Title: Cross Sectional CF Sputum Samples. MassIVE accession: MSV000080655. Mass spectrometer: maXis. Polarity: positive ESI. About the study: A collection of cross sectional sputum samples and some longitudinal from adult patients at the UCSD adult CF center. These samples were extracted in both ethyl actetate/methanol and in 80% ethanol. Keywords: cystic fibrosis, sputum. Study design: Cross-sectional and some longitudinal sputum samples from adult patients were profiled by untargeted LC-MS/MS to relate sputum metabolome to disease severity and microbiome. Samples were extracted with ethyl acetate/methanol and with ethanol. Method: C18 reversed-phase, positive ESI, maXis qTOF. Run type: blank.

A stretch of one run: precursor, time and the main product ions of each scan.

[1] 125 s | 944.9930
mz:82.9455 ab:811; mz:172.0394 ab:724
mz:222.0786 ab:594; mz:336.9701 ab:608
mz:581.9338 ab:376; mz:645.0048 ab:449
mz:676.9136 ab:623; mz:691.0702 ab:753
mz:704.7294 ab:391; mz:709.7675 ab:666
mz:723.7430 ab:579; mz:742.9826 ab:565
mz:775.5671 ab:333; mz:791.9677 ab:348
mz:800.6907 ab:449; mz:810.5478 ab:348
mz:810.6667 ab:348; mz:810.7572 ab:449
mz:821.8608 ab:637; mz:823.8510 ab:391
mz:843.9538 ab:565; mz:844.5083 ab:348
mz:851.6926 ab:348; mz:852.6675 ab:391
mz:871.1796 ab:391; mz:942.5583 ab:637
mz:944.9803 ab:999

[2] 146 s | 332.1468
mz:54.0089 ab:77; mz:77.0385 ab:119
mz:89.9622 ab:85; mz:105.0337 ab:318
mz:106.0423 ab:182; mz:149.0607 ab:999
mz:150.0643 ab:59; mz:163.8940 ab:101
mz:172.9588 ab:103; mz:196.9336 ab:69
mz:210.9209 ab:97; mz:214.9879 ab:113
mz:257.8357 ab:97; mz:288.1395 ab:140
mz:294.8970 ab:115

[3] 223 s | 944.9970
mz:52.9767 ab:329; mz:112.0470 ab:376
mz:113.8470 ab:282; mz:162.0490 ab:276
mz:232.1045 ab:259; mz:233.1414 ab:282
mz:244.0940 ab:253; mz:249.1261 ab:235
mz:275.0538 ab:253; mz:504.1544 ab:270
mz:505.7759 ab:276; mz:522.8480 ab:212
mz:574.7820 ab:212; mz:600.8887 ab:218
mz:603.7965 ab:218; mz:623.8260 ab:235
mz:626.9579 ab:264; mz:627.9587 ab:218
mz:644.0511 ab:282; mz:661.7985 ab:229
mz:665.7524 ab:306; mz:672.5969 ab:247
mz:685.8024 ab:259; mz:711.9990 ab:323
mz:712.7471 ab:270; mz:734.6509 ab:282
mz:754.4926 ab:294; mz:757.9311 ab:212
mz:766.0414 ab:212; mz:772.8569 ab:241
mz:807.6359 ab:282; mz:818.7239 ab:259
mz:837.4063 ab:264; mz:885.1410 ab:241
mz:941.5162 ab:282; mz:944.9995 ab:999

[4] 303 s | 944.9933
mz:157.0449 ab:249; mz:200.8584 ab:154
mz:272.1046 ab:232; mz:281.1202 ab:129
mz:397.1914 ab:232; mz:415.4343 ab:129
mz:430.8828 ab:154; mz:489.9065 ab:210
mz:506.0308 ab:193; mz:587.2547 ab:184
mz:593.9069 ab:197; mz:607.3775 ab:142
mz:610.8560 ab:124; mz:613.8320 ab:172
mz:620.2266 ab:202; mz:656.6284 ab:180
mz:665.5832 ab:227; mz:689.8533 ab:154
mz:690.6942 ab:172; mz:691.6715 ab:154
mz:698.8473 ab:137; mz:716.8608 ab:219
mz:742.8365 ab:172; mz:745.0216 ab:150
mz:764.0401 ab:184; mz:768.7123 ab:154
mz:802.8356 ab:159; mz:807.7546 ab:223
mz:812.9268 ab:223; mz:829.0516 ab:176
mz:834.6245 ab:189; mz:862.9206 ab:133
mz:870.9862 ab:279; mz:880.1919 ab:219
mz:938.7004 ab:159; mz:944.9963 ab:999

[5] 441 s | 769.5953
mz:140.0697 ab:140; mz:158.9664 ab:117
mz:161.0913 ab:98; mz:184.0744 ab:999
mz:195.0045 ab:110; mz:204.0829 ab:117
mz:279.0176 ab:94; mz:330.2747 ab:105
mz:351.3481 ab:91; mz:360.7517 ab:96
mz:397.9285 ab:124; mz:407.2056 ab:91
mz:473.9997 ab:98; mz:485.1177 ab:96
mz:514.8107 ab:96; mz:521.9709 ab:91
mz:529.7386 ab:145; mz:539.0718 ab:168
mz:540.0923 ab:117; mz:541.2803 ab:115
mz:548.9849 ab:115; mz:577.5109 ab:115
mz:600.1774 ab:154; mz:605.8889 ab:108
mz:614.4505 ab:98; mz:625.5002 ab:115
mz:649.8251 ab:101; mz:664.7934 ab:131
mz:665.8035 ab:124; mz:707.4761 ab:98
mz:709.5107 ab:138; mz:711.5215 ab:94
mz:723.5130 ab:152; mz:729.4443 ab:108
mz:766.5193 ab:105; mz:767.4834 ab:94

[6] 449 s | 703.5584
mz:86.0943 ab:107; mz:95.0844 ab:142
mz:104.0052 ab:165; mz:125.0002 ab:142
mz:134.9995 ab:160; mz:136.0061 ab:121
mz:138.0632 ab:112; mz:139.1702 ab:128
mz:153.1657 ab:193; mz:168.0635 ab:107
mz:184.0730 ab:999; mz:185.0744 ab:165
mz:200.9601 ab:102; mz:206.8987 ab:125
mz:211.0540 ab:158; mz:247.2443 ab:102
mz:259.0856 ab:130; mz:282.2682 ab:116
mz:287.9914 ab:114; mz:309.2938 ab:130
mz:324.0226 ab:139; mz:337.1093 ab:146
mz:338.9806 ab:130; mz:339.2909 ab:367
mz:340.2924 ab:132; mz:365.9283 ab:105
mz:378.0782 ab:130; mz:394.0012 ab:172
mz:400.8770 ab:114; mz:461.0543 ab:105
mz:467.1569 ab:146; mz:522.8668 ab:123
mz:543.4941 ab:144; mz:564.5440 ab:123
mz:576.5093 ab:156; mz:624.2588 ab:116

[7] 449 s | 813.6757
mz:86.1072 ab:134; mz:117.0681 ab:94
mz:125.0004 ab:111; mz:176.0629 ab:119
mz:184.0379 ab:94; mz:184.0745 ab:999
mz:185.0778 ab:105; mz:189.0553 ab:101
mz:205.0898 ab:130; mz:207.9949 ab:335
mz:221.1349 ab:109; mz:247.2425 ab:138
mz:308.8779 ab:109; mz:315.0028 ab:128
mz:339.2881 ab:107; mz:340.7984 ab:132
mz:346.8952 ab:105; mz:377.0507 ab:96
mz:498.6976 ab:111; mz:500.3015 ab:119
mz:508.6642 ab:126; mz:511.1826 ab:103
mz:512.8289 ab:105; mz:514.9874 ab:105
mz:516.2107 ab:117; mz:517.3676 ab:121
mz:548.9391 ab:103; mz:606.5588 ab:105
mz:606.6141 ab:117; mz:630.5676 ab:142
mz:630.6242 ab:105; mz:671.6133 ab:209
mz:714.9469 ab:130; mz:751.5152 ab:113
mz:756.5342 ab:103; mz:764.5961 ab:130

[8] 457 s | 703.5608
mz:89.0557 ab:115; mz:90.0886 ab:102
mz:135.0017 ab:97; mz:136.1196 ab:82
mz:143.8593 ab:130; mz:159.9053 ab:102
mz:176.0707 ab:99; mz:184.0729 ab:999
mz:186.1934 ab:104; mz:205.1095 ab:95
mz:216.9394 ab:95; mz:226.9517 ab:134
mz:229.7423 ab:93; mz:233.0170 ab:110
mz:237.1102 ab:141; mz:244.9800 ab:112
mz:246.0733 ab:134; mz:247.2412 ab:102
mz:263.2456 ab:102; mz:265.2555 ab:82
mz:270.8371 ab:128; mz:279.2676 ab:119
mz:304.8140 ab:130; mz:306.8616 ab:123
mz:309.1887 ab:91; mz:337.2642 ab:91
mz:339.2862 ab:164; mz:366.1503 ab:149
mz:372.9852 ab:112; mz:438.3008 ab:112
mz:488.8995 ab:128; mz:522.4346 ab:106
mz:566.5338 ab:130; mz:593.3743 ab:82
mz:609.3536 ab:93; mz:646.2831 ab:106

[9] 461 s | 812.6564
mz:88.0380 ab:97; mz:105.0700 ab:94
mz:146.9860 ab:114; mz:152.0113 ab:89
mz:164.9287 ab:94; mz:176.9658 ab:81
mz:184.0733 ab:999; mz:185.0749 ab:135
mz:191.0775 ab:78; mz:207.9956 ab:265
mz:208.9882 ab:84; mz:209.2237 ab:116
mz:250.9207 ab:103; mz:274.0918 ab:86
mz:292.0974 ab:81; mz:321.1336 ab:101
mz:344.0901 ab:108; mz:437.9966 ab:136
mz:494.1082 ab:76; mz:498.7233 ab:84
mz:500.8431 ab:89; mz:501.9158 ab:94
mz:605.5510 ab:97; mz:610.5754 ab:86
mz:627.5244 ab:122; mz:628.5363 ab:101
mz:628.6110 ab:87; mz:629.5417 ab:113
mz:667.9901 ab:78; mz:671.6120 ab:94
mz:697.4520 ab:81; mz:697.4838 ab:81
mz:750.5059 ab:78; mz:752.5355 ab:120
mz:756.5383 ab:89; mz:812.6484 ab:89

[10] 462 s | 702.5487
mz:86.0984 ab:123; mz:89.0594 ab:92
mz:135.0074 ab:107; mz:149.1354 ab:94
mz:169.0413 ab:83; mz:177.1113 ab:116
mz:181.7927 ab:139; mz:184.0738 ab:999
mz:185.0746 ab:116; mz:189.0085 ab:152
mz:196.1726 ab:118; mz:200.9541 ab:92
mz:219.2114 ab:89; mz:222.8910 ab:83
mz:264.2688 ab:127; mz:264.9349 ab:85
mz:277.1115 ab:92; mz:280.2741 ab:92
mz:287.9571 ab:105; mz:313.2726 ab:139
mz:316.6609 ab:83; mz:337.0102 ab:90
mz:339.2864 ab:165; mz:340.2907 ab:143
mz:340.3649 ab:81; mz:359.0244 ab:83
mz:365.2625 ab:90; mz:366.1330 ab:163
mz:366.9398 ab:81; mz:392.2977 ab:83
mz:398.1624 ab:100; mz:415.2720 ab:100
mz:471.1604 ab:118; mz:519.9019 ab:92
mz:562.5343 ab:90; mz:658.4784 ab:89

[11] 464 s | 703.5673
mz:125.0058 ab:60; mz:133.0892 ab:48
mz:134.0219 ab:43; mz:135.0010 ab:123
mz:138.0608 ab:43; mz:148.9608 ab:47
mz:149.1574 ab:62; mz:155.0064 ab:67
mz:165.1613 ab:63; mz:184.0734 ab:999
mz:185.0751 ab:171; mz:186.0280 ab:47
mz:198.8604 ab:44; mz:204.0931 ab:55
mz:228.9595 ab:62; mz:237.1285 ab:58
mz:246.8723 ab:59; mz:256.8122 ab:47
mz:258.8231 ab:41; mz:263.7780 ab:42
mz:264.2707 ab:60; mz:265.2458 ab:62
mz:266.2796 ab:65; mz:279.2702 ab:43
mz:294.9039 ab:51; mz:337.0944 ab:45
mz:337.2696 ab:42; mz:339.2895 ab:262
mz:340.2937 ab:143; mz:364.2643 ab:48
mz:391.0549 ab:48; mz:392.9953 ab:43
mz:412.9827 ab:67; mz:413.2332 ab:45
mz:504.5028 ab:41; mz:539.9634 ab:45

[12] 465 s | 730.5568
mz:95.0359 ab:49; mz:107.0821 ab:56
mz:112.0408 ab:47; mz:124.9991 ab:50
mz:127.0544 ab:55; mz:134.0173 ab:48
mz:135.0044 ab:103; mz:140.9605 ab:53
mz:141.1328 ab:45; mz:146.9768 ab:46
mz:148.0452 ab:51; mz:184.0737 ab:999
mz:221.2205 ab:58; mz:224.0264 ab:51
mz:254.8536 ab:45; mz:277.2243 ab:48
mz:293.2847 ab:47; mz:310.8934 ab:50
mz:329.0659 ab:44; mz:337.2697 ab:85
mz:338.2741 ab:45; mz:339.2879 ab:182
mz:340.2956 ab:71; mz:367.3135 ab:57
mz:389.0213 ab:51; mz:390.8859 ab:47
mz:392.3003 ab:60; mz:430.9160 ab:47
mz:507.3018 ab:69; mz:513.8239 ab:46
mz:526.0304 ab:47; mz:530.9659 ab:50
mz:545.4604 ab:40; mz:668.4998 ab:49
mz:669.4921 ab:50; mz:727.5575 ab:47

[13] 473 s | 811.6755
mz:86.9206 ab:121; mz:110.0213 ab:105
mz:120.9670 ab:138; mz:123.0397 ab:99
mz:124.9988 ab:93; mz:146.9825 ab:99
mz:164.9898 ab:93; mz:184.0736 ab:999
mz:185.0755 ab:123; mz:205.1035 ab:97
mz:207.9982 ab:345; mz:218.1206 ab:97
mz:227.1759 ab:115; mz:259.1137 ab:109
mz:264.2653 ab:175; mz:337.2836 ab:109
mz:339.2982 ab:179; mz:443.8735 ab:107
mz:453.1183 ab:99; mz:454.7023 ab:121
mz:525.9381 ab:101; mz:604.7534 ab:95
mz:605.5389 ab:117; mz:608.1312 ab:95
mz:627.5269 ab:203; mz:634.6758 ab:107
mz:638.4474 ab:101; mz:700.9866 ab:95
mz:742.5862 ab:105; mz:750.4900 ab:101
mz:755.5129 ab:99; mz:768.5292 ab:123
mz:794.5982 ab:121; mz:808.1545 ab:97
mz:808.5875 ab:263; mz:811.6848 ab:95

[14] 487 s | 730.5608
mz:86.0970 ab:60; mz:127.1441 ab:48
mz:131.8332 ab:44; mz:146.9807 ab:122
mz:149.1332 ab:46; mz:153.1656 ab:48
mz:184.0735 ab:999; mz:185.0781 ab:41
mz:210.8691 ab:42; mz:265.2524 ab:55
mz:274.0330 ab:41; mz:339.2837 ab:203
mz:340.3045 ab:92; mz:341.0662 ab:47
mz:391.2988 ab:44; mz:448.9357 ab:41
mz:459.9194 ab:44; mz:482.8223 ab:44
mz:523.4805 ab:50; mz:524.4800 ab:73
mz:543.4891 ab:54; mz:543.5356 ab:78
mz:545.4494 ab:62; mz:545.5013 ab:56
mz:549.4933 ab:42; mz:587.5561 ab:42
mz:589.5383 ab:59; mz:591.5214 ab:43
mz:603.4308 ab:47; mz:641.4612 ab:42
mz:668.4941 ab:72; mz:669.4441 ab:47
mz:669.4930 ab:41; mz:727.5436 ab:41
mz:728.5277 ab:94; mz:730.5643 ab:62

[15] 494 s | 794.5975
mz:109.0642 ab:117; mz:109.1016 ab:185
mz:146.9810 ab:172; mz:161.1289 ab:109
mz:177.0105 ab:105; mz:184.0730 ab:999
mz:185.0715 ab:219; mz:194.9970 ab:107
mz:196.0053 ab:125; mz:200.8580 ab:148
mz:244.0903 ab:125; mz:265.2504 ab:113
mz:299.2477 ab:107; mz:302.9108 ab:123
mz:339.2991 ab:213; mz:340.2910 ab:103
mz:341.3097 ab:109; mz:383.9944 ab:107
mz:442.1620 ab:103; mz:497.4316 ab:121
mz:519.0493 ab:103; mz:555.3741 ab:129
mz:563.5507 ab:105; mz:603.5364 ab:185
mz:604.5771 ab:109; mz:605.5499 ab:691
mz:606.5504 ab:345; mz:607.7241 ab:144
mz:640.4578 ab:129; mz:666.4843 ab:219
mz:667.4884 ab:140; mz:681.8450 ab:123
mz:725.5546 ab:256; mz:726.5590 ab:125
mz:792.5840 ab:158; mz:794.5999 ab:123

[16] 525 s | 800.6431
mz:83.9898 ab:68; mz:98.9788 ab:57
mz:100.0198 ab:72; mz:124.9990 ab:60
mz:138.0490 ab:59; mz:140.0649 ab:81
mz:184.0733 ab:999; mz:185.0797 ab:68
mz:190.0183 ab:60; mz:194.9982 ab:84
mz:257.1339 ab:84; mz:273.1975 ab:67
mz:317.9640 ab:59; mz:323.8325 ab:78
mz:342.3666 ab:96; mz:342.9959 ab:73
mz:366.1368 ab:109; mz:368.1327 ab:84
mz:369.8817 ab:88; mz:375.9431 ab:71
mz:381.2266 ab:71; mz:395.9918 ab:78
mz:408.9846 ab:62; mz:461.2549 ab:62
mz:470.2548 ab:61; mz:477.2382 ab:70
mz:510.3865 ab:82; mz:522.7432 ab:72
mz:592.5606 ab:79; mz:656.5466 ab:61
mz:670.4846 ab:71; mz:682.4848 ab:66
mz:724.5239 ab:76; mz:728.5129 ab:82
mz:743.5225 ab:57; mz:746.5087 ab:66

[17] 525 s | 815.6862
mz:109.1101 ab:96; mz:117.0658 ab:98
mz:123.1236 ab:82; mz:124.8413 ab:82
mz:135.0086 ab:84; mz:146.9796 ab:64
mz:184.0728 ab:999; mz:184.1078 ab:97
mz:185.0759 ab:156; mz:186.0788 ab:81
mz:197.0367 ab:79; mz:207.9971 ab:354
mz:231.9907 ab:65; mz:233.0290 ab:67
mz:258.0048 ab:69; mz:264.2688 ab:71
mz:292.1009 ab:69; mz:339.2890 ab:132
mz:341.3072 ab:65; mz:344.8798 ab:75
mz:367.1455 ab:64; mz:421.9218 ab:82
mz:422.8900 ab:65; mz:457.0840 ab:67
mz:533.8322 ab:67; mz:549.8096 ab:67
mz:627.5246 ab:84; mz:630.5383 ab:67
mz:697.4941 ab:70; mz:724.5132 ab:71
mz:754.5278 ab:145; mz:756.5450 ab:77
mz:757.5206 ab:137; mz:759.3489 ab:73
mz:782.5526 ab:70; mz:813.6752 ab:80

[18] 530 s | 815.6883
mz:110.0256 ab:50; mz:120.9277 ab:48
mz:120.9671 ab:75; mz:135.0062 ab:90
mz:143.1852 ab:63; mz:146.9827 ab:45
mz:148.1563 ab:48; mz:161.1089 ab:53
mz:167.0425 ab:48; mz:183.9162 ab:53
mz:184.0733 ab:999; mz:185.0761 ab:120
mz:203.1817 ab:51; mz:204.1794 ab:49
mz:207.9970 ab:177; mz:210.0008 ab:46
mz:232.1013 ab:51; mz:247.2532 ab:48
mz:265.2423 ab:47; mz:268.8546 ab:50
mz:285.0197 ab:46; mz:351.2250 ab:56
mz:366.1374 ab:73; mz:367.9190 ab:53
mz:476.3829 ab:53; mz:519.2719 ab:47
mz:605.5497 ab:57; mz:615.9956 ab:47
mz:627.5262 ab:158; mz:631.5591 ab:108
mz:632.5759 ab:56; mz:633.5700 ab:57
mz:695.4403 ab:74; mz:757.5398 ab:54
mz:771.4976 ab:47; mz:812.6078 ab:49

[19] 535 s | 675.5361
mz:162.0540 ab:109; mz:163.8914 ab:115
mz:184.0740 ab:999; mz:204.0943 ab:75
mz:211.1345 ab:116; mz:228.0729 ab:52
mz:246.0326 ab:143; mz:282.3179 ab:64
mz:301.2288 ab:106; mz:311.1175 ab:54
mz:314.2001 ab:70; mz:327.9666 ab:81
mz:328.8348 ab:70; mz:333.1893 ab:79
mz:339.2839 ab:81; mz:349.9411 ab:90
mz:364.2602 ab:73; mz:365.1410 ab:59
mz:408.8842 ab:122; mz:415.2721 ab:63
mz:420.0619 ab:86; mz:438.9000 ab:70
mz:441.9956 ab:107; mz:467.2421 ab:47
mz:475.2903 ab:79; mz:495.2491 ab:50
mz:498.9233 ab:64; mz:544.0820 ab:54
mz:553.2549 ab:61; mz:557.3773 ab:54
mz:646.3737 ab:59; mz:675.5437 ab:77

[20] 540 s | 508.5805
mz:89.0557 ab:100; mz:128.9594 ab:66
mz:135.1126 ab:100; mz:140.0674 ab:81
mz:141.1612 ab:70; mz:147.0142 ab:84
mz:152.1144 ab:96; mz:182.9042 ab:87
mz:216.9219 ab:67; mz:222.2684 ab:85
mz:234.0591 ab:91; mz:256.2678 ab:49
mz:265.9035 ab:64; mz:271.0891 ab:57
mz:271.3150 ab:66; mz:285.2992 ab:64
mz:285.3289 ab:61; mz:298.3104 ab:76
mz:314.9898 ab:67; mz:335.1628 ab:91
mz:339.0206 ab:64; mz:365.1147 ab:67
mz:368.0720 ab:61; mz:371.1523 ab:61
mz:373.2156 ab:49; mz:473.2776 ab:64
mz:508.5820 ab:999

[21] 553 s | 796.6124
mz:97.1071 ab:63; mz:109.0977 ab:49
mz:111.1190 ab:57; mz:124.9991 ab:127
mz:146.9821 ab:107; mz:147.0118 ab:50
mz:161.1293 ab:51; mz:163.0045 ab:46
mz:184.0735 ab:999; mz:185.0819 ab:94
mz:195.0069 ab:88; mz:198.9782 ab:83
mz:213.2456 ab:63; mz:286.9464 ab:55
mz:298.8532 ab:55; mz:339.2879 ab:47
mz:339.3135 ab:64; mz:339.3391 ab:53
mz:341.3101 ab:55; mz:368.9918 ab:47
mz:381.2852 ab:54; mz:385.2718 ab:51
mz:461.2461 ab:51; mz:473.2387 ab:53
mz:513.2608 ab:52; mz:605.5451 ab:89
mz:606.5490 ab:49; mz:607.5660 ab:53
mz:637.5952 ab:58; mz:680.5031 ab:49
mz:713.4855 ab:49; mz:726.5609 ab:85
mz:735.5271 ab:160; mz:736.5258 ab:90
mz:737.5325 ab:59; mz:794.5988 ab:97

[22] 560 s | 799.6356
mz:109.1040 ab:52; mz:140.1428 ab:64
mz:172.9380 ab:52; mz:184.0731 ab:999
mz:185.0750 ab:102; mz:186.0806 ab:133
mz:195.0005 ab:58; mz:231.2091 ab:81
mz:233.0293 ab:67; mz:269.1420 ab:66
mz:290.2932 ab:54; mz:337.2771 ab:51
mz:339.3026 ab:54; mz:347.8733 ab:49
mz:385.2783 ab:57; mz:387.2856 ab:49
mz:413.9166 ab:59; mz:415.2301 ab:52
mz:423.8886 ab:60; mz:574.5873 ab:57
mz:616.4999 ab:50; mz:637.4900 ab:53
mz:643.6381 ab:56; mz:659.6205 ab:55
mz:661.4208 ab:51; mz:709.5089 ab:68
mz:714.1230 ab:56; mz:740.5093 ab:54
mz:745.6898 ab:51; mz:746.5695 ab:64
mz:753.5872 ab:50; mz:795.5963 ab:60
mz:795.6387 ab:71; mz:796.6023 ab:89
mz:797.6254 ab:63; mz:799.6289 ab:62

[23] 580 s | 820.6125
mz:86.0941 ab:180; mz:135.1147 ab:110
mz:146.9850 ab:140; mz:173.0553 ab:123
mz:177.1324 ab:110; mz:184.0731 ab:999
mz:185.0717 ab:104; mz:185.1367 ab:119
mz:195.0021 ab:125; mz:215.1830 ab:123
mz:270.0652 ab:119; mz:284.0003 ab:116
mz:287.9806 ab:106; mz:313.2738 ab:129
mz:377.0807 ab:106; mz:379.1758 ab:110
mz:476.3654 ab:116; mz:484.7321 ab:129
mz:502.4948 ab:108; mz:530.6720 ab:108
mz:557.7524 ab:112; mz:572.3820 ab:119
mz:572.4676 ab:110; mz:573.4764 ab:108
mz:595.6758 ab:112; mz:627.7938 ab:110
mz:631.5536 ab:178; mz:638.3623 ab:127
mz:695.4621 ab:114; mz:720.2011 ab:112
mz:754.5375 ab:133; mz:762.5474 ab:190
mz:767.1470 ab:110; mz:767.5765 ab:108
mz:816.5005 ab:110; mz:818.5126 ab:119

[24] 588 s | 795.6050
mz:73.0064 ab:71; mz:86.0952 ab:63
mz:110.1029 ab:54; mz:125.0000 ab:61
mz:131.0878 ab:83; mz:135.1172 ab:58
mz:146.9813 ab:119; mz:150.1374 ab:51
mz:164.0000 ab:77; mz:184.0720 ab:999
mz:185.0760 ab:158; mz:195.0048 ab:85
mz:337.1126 ab:52; mz:338.3035 ab:55
mz:339.2878 ab:55; mz:368.7855 ab:59
mz:409.8456 ab:52; mz:414.9199 ab:52
mz:443.3091 ab:51; mz:459.0328 ab:57
mz:466.8557 ab:53; mz:587.5342 ab:81
mz:602.5030 ab:53; mz:606.5563 ab:72
mz:607.5552 ab:136; mz:667.4771 ab:63
mz:724.8455 ab:57; mz:725.5470 ab:68
mz:725.6217 ab:54; mz:733.5081 ab:136
mz:735.5296 ab:169; mz:736.5254 ab:65
mz:781.5524 ab:62; mz:792.5853 ab:84
mz:793.6019 ab:57; mz:795.5983 ab:114

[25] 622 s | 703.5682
mz:80.9459 ab:119; mz:86.0968 ab:125
mz:135.0040 ab:80; mz:136.0941 ab:90
mz:155.0089 ab:112; mz:156.0203 ab:97
mz:179.0959 ab:97; mz:184.0728 ab:999
mz:185.0745 ab:109; mz:205.2007 ab:90
mz:215.1367 ab:97; mz:216.9288 ab:82
mz:226.2275 ab:114; mz:226.9457 ab:94
mz:228.1331 ab:115; mz:228.8844 ab:80
mz:233.9131 ab:97; mz:242.8503 ab:77
mz:243.9481 ab:99; mz:245.2197 ab:79
mz:249.9993 ab:84; mz:263.2295 ab:97
mz:266.1629 ab:90; mz:279.2702 ab:85
mz:291.0455 ab:77; mz:296.8975 ab:79
mz:337.2815 ab:84; mz:338.2686 ab:189
mz:339.2883 ab:149; mz:394.8141 ab:79
mz:404.8267 ab:120; mz:454.8474 ab:85
mz:471.4069 ab:79; mz:557.8330 ab:89
mz:560.5453 ab:82; mz:621.4106 ab:99

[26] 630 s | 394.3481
mz:56.9043 ab:91; mz:106.0609 ab:88
mz:129.0679 ab:94; mz:134.0174 ab:78
mz:134.0940 ab:174; mz:135.0019 ab:54
mz:138.1007 ab:74; mz:144.9823 ab:105
mz:151.0134 ab:102; mz:160.9656 ab:65
mz:164.1208 ab:91; mz:171.0949 ab:43
mz:184.8897 ab:91; mz:189.0800 ab:108
mz:190.0982 ab:119; mz:199.9442 ab:78
mz:206.8886 ab:86; mz:210.0186 ab:68
mz:254.1467 ab:85; mz:270.9422 ab:69
mz:282.2217 ab:69; mz:288.2176 ab:75
mz:308.2426 ab:46; mz:322.2504 ab:197
mz:322.3254 ab:74; mz:323.2688 ab:68
mz:333.1973 ab:68; mz:336.0518 ab:60
mz:337.1898 ab:42; mz:355.2460 ab:74
mz:361.1263 ab:68; mz:394.3497 ab:999

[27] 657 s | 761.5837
mz:86.0979 ab:58; mz:87.0468 ab:85
mz:111.1336 ab:56; mz:124.9946 ab:58
mz:134.0219 ab:84; mz:146.9770 ab:74
mz:157.1072 ab:58; mz:177.0744 ab:59
mz:184.0732 ab:999; mz:184.1040 ab:61
mz:185.0770 ab:136; mz:186.0794 ab:61
mz:198.8603 ab:63; mz:201.0755 ab:71
mz:206.8870 ab:56; mz:217.9272 ab:58
mz:218.9879 ab:81; mz:226.9476 ab:115
mz:239.0978 ab:62; mz:249.9332 ab:70
mz:266.9125 ab:55; mz:270.9777 ab:56
mz:285.0032 ab:81; mz:299.0593 ab:63
mz:307.1576 ab:57; mz:352.2618 ab:70
mz:362.9299 ab:81; mz:380.0323 ab:55
mz:391.0627 ab:61; mz:402.8172 ab:62
mz:430.1198 ab:69; mz:469.0101 ab:71
mz:503.1106 ab:79; mz:539.9818 ab:58
mz:758.5512 ab:82; mz:761.5859 ab:67

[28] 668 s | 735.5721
mz:86.0943 ab:78; mz:124.9992 ab:105
mz:138.1660 ab:78; mz:148.9343 ab:61
mz:158.9642 ab:70; mz:159.1196 ab:98
mz:168.0738 ab:75; mz:176.0669 ab:76
mz:184.0740 ab:999; mz:186.0796 ab:61
mz:190.0187 ab:84; mz:205.9191 ab:66
mz:208.8907 ab:67; mz:216.9263 ab:115
mz:226.9521 ab:264; mz:227.9622 ab:66
mz:266.0010 ab:74; mz:287.9914 ab:80
mz:298.9702 ab:74; mz:308.1308 ab:73
mz:348.9903 ab:67; mz:372.9395 ab:62
mz:373.1890 ab:70; mz:385.2550 ab:71
mz:422.9889 ab:71; mz:423.9707 ab:69
mz:429.8317 ab:61; mz:437.8311 ab:74
mz:517.7656 ab:71; mz:526.9476 ab:69
mz:529.0259 ab:109; mz:583.0622 ab:67
mz:622.9979 ab:69; mz:730.3907 ab:74
mz:732.4713 ab:67; mz:735.5682 ab:105

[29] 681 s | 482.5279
mz:84.0810 ab:134; mz:104.0052 ab:112
mz:107.9761 ab:110; mz:147.0094 ab:112
mz:158.9616 ab:130; mz:162.0504 ab:162
mz:176.0655 ab:125; mz:184.8842 ab:138
mz:186.1826 ab:97; mz:190.0186 ab:95
mz:194.0265 ab:151; mz:200.1971 ab:121
mz:200.8586 ab:119; mz:213.9313 ab:112
mz:226.2516 ab:108; mz:228.1933 ab:125
mz:230.1403 ab:123; mz:233.0475 ab:95
mz:240.2767 ab:125; mz:242.2897 ab:156
mz:243.8489 ab:97; mz:251.0755 ab:143
mz:254.2842 ab:173; mz:254.9870 ab:110
mz:255.2823 ab:95; mz:284.2991 ab:95
mz:287.1148 ab:136; mz:311.2371 ab:112
mz:313.0880 ab:97; mz:337.1128 ab:119
mz:356.2093 ab:99; mz:359.1681 ab:145
mz:364.1431 ab:99; mz:475.5553 ab:104
mz:480.5104 ab:999; mz:482.5227 ab:298

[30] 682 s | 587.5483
mz:55.0439 ab:118; mz:148.0115 ab:218
mz:163.9121 ab:100; mz:175.0516 ab:123
mz:176.0684 ab:115; mz:177.0694 ab:100
mz:184.9750 ab:110; mz:196.8698 ab:160
mz:200.9602 ab:130; mz:204.0635 ab:105
mz:206.8930 ab:140; mz:216.9182 ab:228
mz:218.9441 ab:130; mz:223.9582 ab:113
mz:226.9479 ab:303; mz:240.1660 ab:155
mz:246.8383 ab:140; mz:248.0390 ab:115
mz:251.0128 ab:128; mz:263.9576 ab:138
mz:325.9832 ab:100; mz:337.1083 ab:155
mz:406.9900 ab:148; mz:429.0863 ab:108
mz:446.3579 ab:173; mz:456.3543 ab:158
mz:459.3190 ab:100; mz:473.2610 ab:135
mz:494.9052 ab:165; mz:499.4085 ab:103
mz:529.4241 ab:145; mz:541.4989 ab:148
mz:547.0827 ab:123; mz:577.0206 ab:133
mz:585.5372 ab:123; mz:587.5526 ab:999

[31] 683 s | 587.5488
mz:80.9482 ab:113; mz:90.9739 ab:127
mz:149.1358 ab:96; mz:158.9642 ab:84
mz:162.9971 ab:109; mz:172.0843 ab:89
mz:177.1143 ab:104; mz:189.0171 ab:127
mz:198.8606 ab:87; mz:213.1124 ab:87
mz:214.8891 ab:76; mz:215.9161 ab:80
mz:226.9522 ab:102; mz:233.0264 ab:98
mz:254.2449 ab:118; mz:261.1440 ab:85
mz:262.9460 ab:113; mz:267.9662 ab:84
mz:269.2205 ab:93; mz:288.0387 ab:98
mz:295.8917 ab:71; mz:297.1171 ab:89
mz:302.9431 ab:104; mz:312.3219 ab:93
mz:319.0467 ab:74; mz:326.9313 ab:89
mz:344.2199 ab:76; mz:384.7363 ab:114
mz:387.1733 ab:100; mz:410.0877 ab:122
mz:420.9106 ab:82; mz:431.0196 ab:82
mz:433.0401 ab:120; mz:519.3139 ab:98
mz:529.4285 ab:105; mz:587.5457 ab:999

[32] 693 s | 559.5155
mz:80.9591 ab:114; mz:87.9746 ab:97
mz:90.9755 ab:114; mz:107.9668 ab:92
mz:116.1449 ab:119; mz:125.0790 ab:130
mz:126.1104 ab:132; mz:158.9663 ab:207
mz:184.8826 ab:139; mz:185.1151 ab:95
mz:216.9229 ab:231; mz:226.9506 ab:269
mz:227.2000 ab:150; mz:227.9520 ab:141
mz:230.9548 ab:145; mz:254.8215 ab:90
mz:270.9774 ab:92; mz:272.9477 ab:143
mz:288.1729 ab:136; mz:289.9913 ab:147
mz:310.8344 ab:119; mz:323.9468 ab:103
mz:337.0939 ab:141; mz:346.9759 ab:95
mz:379.8768 ab:108; mz:387.3757 ab:95
mz:422.2319 ab:103; mz:483.3283 ab:117
mz:489.2682 ab:95; mz:514.5759 ab:99
mz:515.3202 ab:103; mz:535.2797 ab:128
mz:541.2152 ab:108; mz:556.3589 ab:132
mz:557.4473 ab:147; mz:559.5135 ab:999

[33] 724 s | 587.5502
mz:90.9792 ab:159; mz:91.9815 ab:143
mz:128.9527 ab:114; mz:158.9653 ab:379
mz:160.0286 ab:120; mz:162.0517 ab:111
mz:175.0330 ab:129; mz:175.0620 ab:134
mz:176.0643 ab:123; mz:178.9071 ab:141
mz:179.1226 ab:114; mz:190.0241 ab:145
mz:192.0435 ab:141; mz:213.9808 ab:111
mz:216.9204 ab:123; mz:217.1826 ab:157
mz:218.9116 ab:134; mz:225.1555 ab:123
mz:233.0233 ab:132; mz:240.9088 ab:111
mz:242.8088 ab:120; mz:243.2812 ab:132
mz:256.9143 ab:118; mz:266.9257 ab:152
mz:268.9790 ab:136; mz:275.1333 ab:170
mz:281.8909 ab:123; mz:291.1575 ab:145
mz:311.8862 ab:120; mz:319.2241 ab:143
mz:393.1571 ab:161; mz:415.2442 ab:145
mz:428.0818 ab:136; mz:565.3566 ab:123
mz:585.5292 ab:223; mz:587.5487 ab:999

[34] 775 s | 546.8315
mz:89.0593 ab:454; mz:93.9400 ab:396
mz:124.0849 ab:429; mz:147.0115 ab:545
mz:158.9624 ab:438; mz:158.9888 ab:355
mz:167.1160 ab:388; mz:174.0583 ab:347
mz:176.0677 ab:355; mz:180.9546 ab:495
mz:190.0252 ab:446; mz:198.8684 ab:380
mz:206.8981 ab:347; mz:216.9183 ab:875
mz:216.9235 ab:842; mz:218.9187 ab:644
mz:219.1287 ab:396; mz:219.9240 ab:355
mz:226.9474 ab:999; mz:231.9527 ab:388
mz:233.0125 ab:520; mz:247.1436 ab:421
mz:256.2641 ab:636; mz:283.8293 ab:561
mz:284.8081 ab:371; mz:296.9586 ab:330
mz:298.3510 ab:322; mz:343.1281 ab:454
mz:345.1120 ab:454; mz:362.9861 ab:396
mz:479.2765 ab:396; mz:487.1157 ab:413
mz:499.3624 ab:396; mz:501.4213 ab:495
mz:508.5374 ab:330; mz:544.4059 ab:322
